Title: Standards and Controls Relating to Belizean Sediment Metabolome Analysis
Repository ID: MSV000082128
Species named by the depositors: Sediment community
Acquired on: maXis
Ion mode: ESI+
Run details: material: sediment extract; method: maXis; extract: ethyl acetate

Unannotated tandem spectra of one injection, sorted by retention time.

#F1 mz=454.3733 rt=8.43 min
# Dominant (> 70 %)
437.3475
# Major (30–70 %)
454.3737
# Minor (10–30 %)
89.0577 133.0845 283.1736 438.3503
# Trace (≤ 10 %)
85.0990 99.1159 177.1104 452.3657

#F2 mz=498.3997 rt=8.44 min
# Dominant (> 70 %)
481.3744 498.3999
# Minor (10–30 %)
89.0583 133.0852 327.2014 482.3766
# Trace (≤ 10 %)
85.0996 177.1110 495.3903 496.3952

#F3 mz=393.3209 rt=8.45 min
# Dominant (> 70 %)
393.3208
# Major (30–70 %)
89.0579 133.0844 239.1481
# Minor (10–30 %)
85.0995 155.1794 177.1116
# Trace (≤ 10 %)
151.0962 195.1208 287.2574

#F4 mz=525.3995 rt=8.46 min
# Dominant (> 70 %)
525.3993
# Major (30–70 %)
133.0847
# Minor (10–30 %)
89.0578 177.1115 221.1377 243.2315 287.2573 371.2268
# Trace (≤ 10 %)
155.1774 199.2048

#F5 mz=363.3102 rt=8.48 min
# Dominant (> 70 %)
195.1207 363.3101
# Major (30–70 %)
349.2953
# Minor (10–30 %)
85.0999 89.0580 133.0847 177.1114
# Trace (≤ 10 %)
113.1309 151.0959 196.1257

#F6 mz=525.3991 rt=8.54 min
# Dominant (> 70 %)
133.0841 371.2261 525.3993
# Major (30–70 %)
89.0582 177.1111
# Minor (10–30 %)
155.1780 221.1374 287.2582 372.2288
# Trace (≤ 10 %)
85.0993

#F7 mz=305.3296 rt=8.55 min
# Dominant (> 70 %)
151.1257
# Major (30–70 %)
89.0760 305.3288
# Minor (10–30 %)
85.1168 133.1114
# Trace (≤ 10 %)
99.1352 107.0897 152.1292 199.2443 243.2793

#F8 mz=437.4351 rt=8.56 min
# Dominant (> 70 %)
437.4354
# Major (30–70 %)
89.0761 133.1114 177.1465 283.2314
# Minor (10–30 %)
243.2802
# Trace (≤ 10 %)
85.1167 199.2447 221.1827 287.3149

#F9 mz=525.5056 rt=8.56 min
# Dominant (> 70 %)
525.5055
# Major (30–70 %)
89.0760 133.1114 177.1464 371.3016
# Minor (10–30 %)
221.1814 243.2798 287.3153
# Trace (≤ 10 %)
85.1168 199.2441

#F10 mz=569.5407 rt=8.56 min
# Dominant (> 70 %)
569.5400
# Major (30–70 %)
89.0761 133.1111 177.1463 415.3364
# Minor (10–30 %)
221.1820 243.2801 287.3152
# Trace (≤ 10 %)
85.1169 416.3410

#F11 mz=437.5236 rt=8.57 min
# Dominant (> 70 %)
437.5237
# Major (30–70 %)
89.0940 133.1381 283.2887
# Minor (10–30 %)
177.1825
# Trace (≤ 10 %)
195.2000 221.2267 239.2440 284.2922 393.4792

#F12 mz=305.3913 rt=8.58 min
# Dominant (> 70 %)
151.1560
# Major (30–70 %)
89.0942
# Minor (10–30 %)
133.1387
# Trace (≤ 10 %)
90.0981 107.1119 152.1593

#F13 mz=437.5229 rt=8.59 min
# Dominant (> 70 %)
437.5235
# Major (30–70 %)
89.0940 133.1382 283.2887
# Minor (10–30 %)
177.1826
# Trace (≤ 10 %)
195.2005 221.2266 239.2442 284.2932 393.4794

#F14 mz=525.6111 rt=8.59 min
# Dominant (> 70 %)
525.6114
# Major (30–70 %)
89.0940 133.1380 177.1824
# Minor (10–30 %)
221.2262 371.3763
# Trace (≤ 10 %)
117.1367 265.2702 327.3331 481.5669

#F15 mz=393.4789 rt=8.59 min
# Dominant (> 70 %)
393.4787
# Major (30–70 %)
89.0940 133.1380 239.2441
# Minor (10–30 %)
177.1826
# Trace (≤ 10 %)
151.1571 195.2004 221.2254 240.2487 349.4322

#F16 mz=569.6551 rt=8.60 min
# Dominant (> 70 %)
569.6550
# Major (30–70 %)
89.0940 133.1379 177.1823
# Minor (10–30 %)
221.2267 415.4202
# Trace (≤ 10 %)
117.1366 265.2705 309.3137 525.6105

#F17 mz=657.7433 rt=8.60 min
# Dominant (> 70 %)
657.7436
# Major (30–70 %)
89.0940 133.1380 177.1826
# Minor (10–30 %)
221.2266 503.5085
# Trace (≤ 10 %)
117.1365 265.2707 309.3148 353.3585

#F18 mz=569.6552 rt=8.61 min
# Dominant (> 70 %)
569.6550
# Major (30–70 %)
89.0939 133.1380 177.1821
# Minor (10–30 %)
221.2264 415.4209
# Trace (≤ 10 %)
117.1366 265.2699 309.3141 525.6113

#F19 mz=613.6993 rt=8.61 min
# Dominant (> 70 %)
613.6993
# Major (30–70 %)
89.0940 133.1382 177.1824
# Minor (10–30 %)
221.2266 459.4650
# Trace (≤ 10 %)
117.1363 265.2702 309.3146 353.3583

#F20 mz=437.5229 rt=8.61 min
# Dominant (> 70 %)
437.5228
# Major (30–70 %)
89.0941 133.1382 177.1823 283.2881
# Trace (≤ 10 %)
155.1599 195.1997 221.2265 265.2706 284.2910

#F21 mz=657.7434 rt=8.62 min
# Dominant (> 70 %)
657.7437
# Major (30–70 %)
89.0940 133.1382 177.1826
# Minor (10–30 %)
221.2264 503.5085
# Trace (≤ 10 %)
117.1365 265.2708 309.3141 353.3586

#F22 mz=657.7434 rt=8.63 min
# Dominant (> 70 %)
657.7431
# Major (30–70 %)
89.0941 133.1378 177.1821
# Minor (10–30 %)
221.2261 265.2706 503.5078
# Trace (≤ 10 %)
117.1366 309.3146 353.3590

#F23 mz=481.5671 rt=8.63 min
# Dominant (> 70 %)
481.5674
# Major (30–70 %)
89.0938 133.1381 177.1823 327.3327
# Minor (10–30 %)
221.2261
# Trace (≤ 10 %)
283.2884 328.3360 478.5133 479.5171

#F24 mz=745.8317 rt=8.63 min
# Dominant (> 70 %)
745.8313
# Major (30–70 %)
89.0940 133.1379 177.1823
# Minor (10–30 %)
221.2264
# Trace (≤ 10 %)
117.1366 265.2701 309.3147 353.3595 591.5960

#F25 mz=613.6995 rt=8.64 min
# Dominant (> 70 %)
613.6993
# Major (30–70 %)
89.0941 133.1382 177.1824
# Minor (10–30 %)
221.2266 459.4651
# Trace (≤ 10 %)
117.1369 265.2705 309.3153 353.3571

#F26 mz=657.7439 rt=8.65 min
# Dominant (> 70 %)
657.7433
# Major (30–70 %)
89.0939 133.1381 177.1823
# Minor (10–30 %)
221.2262 503.5096
# Trace (≤ 10 %)
117.1369 265.2702 309.3146 353.3582

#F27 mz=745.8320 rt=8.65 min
# Dominant (> 70 %)
745.8316
# Major (30–70 %)
89.0940 133.1380 177.1824
# Minor (10–30 %)
221.2265
# Trace (≤ 10 %)
117.1366 265.2704 309.3141 353.3574 591.5972

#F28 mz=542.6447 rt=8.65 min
# Dominant (> 70 %)
542.6447
# Major (30–70 %)
525.6114
# Minor (10–30 %)
89.0942 133.1381 177.1824 371.3764 526.6140 539.6329 540.6352
# Trace (≤ 10 %)
221.2256

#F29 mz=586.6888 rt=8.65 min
# Dominant (> 70 %)
586.6890
# Major (30–70 %)
569.6548
# Minor (10–30 %)
89.0939 133.1380 177.1826 583.6760
# Trace (≤ 10 %)
221.2264 415.4200 570.6583 584.6799

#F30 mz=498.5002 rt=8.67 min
# Dominant (> 70 %)
481.4707 498.5006
# Major (30–70 %)
89.0764 133.1112
# Minor (10–30 %)
177.1467 327.2671 482.4735 495.4889 496.4939
# Trace (≤ 10 %)
85.1172
